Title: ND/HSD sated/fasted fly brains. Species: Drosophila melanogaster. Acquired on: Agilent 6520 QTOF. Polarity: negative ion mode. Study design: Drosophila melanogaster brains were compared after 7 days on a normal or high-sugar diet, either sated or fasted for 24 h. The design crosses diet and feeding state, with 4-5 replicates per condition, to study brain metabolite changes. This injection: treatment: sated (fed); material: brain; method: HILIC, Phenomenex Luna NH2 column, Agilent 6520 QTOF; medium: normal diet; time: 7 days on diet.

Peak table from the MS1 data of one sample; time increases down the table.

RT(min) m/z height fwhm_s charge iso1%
12.12 657.512 9.7e2 19 1 54
12.12 638.518 7.9e2 17 - -
12.12 986.269 7.8e2 20 - -
12.14 274.791 2.1e3 26 - -
12.15 592.567 1.1e3 14 - -
12.15 1040.222 9.1e2 26 - -
12.15 286.771 8.5e2 10 - -
12.17 578.560 2.3e3 21 - -
12.17 574.567 1.8e3 27 - -
12.17 516.607 1.6e3 19 - -
12.17 390.708 1.5e3 30 - -
12.17 286.916 8.2e2 5 - -
12.17 771.435 7.5e2 6 - -
12.17 336.898 7.2e2 21 - -
12.17 227.200 7.1e2 11 - -
12.19 232.922 2.3e3 4 - -
12.19 518.605 2.0e3 26 - -
12.19 146.982 1.6e3 13 - -
12.19 580.558 1.5e3 13 - -
12.19 636.521 1.5e3 15 - -
12.19 154.942 1.3e3 13 - -
12.19 976.288 1.2e3 13 - -
12.19 806.401 1.2e3 23 - -
12.19 634.522 1.1e3 19 - -
12.19 462.643 1.1e3 19 - -
12.19 705.487 1.1e3 28 - -
12.19 284.775 1.1e3 9 - -
12.19 687.494 8.4e2 10 - -
12.19 691.975 8.0e2 19 - -
12.19 1066.210 7.0e2 5 1 71
12.20 257.924 2.1e3 29 - -
12.20 312.906 2.0e3 31 - -
12.20 520.601 1.8e3 22 - -
12.20 260.919 1.7e3 28 - -
12.20 331.918 1.5e3 6 - -
12.20 458.649 1.3e3 21 - -
12.20 816.387 7.9e2 19 - -
12.20 696.478 7.6e2 7 - -
12.20 984.279 7.4e2 18 - -
12.22 207.069 1.2e3 30 - -
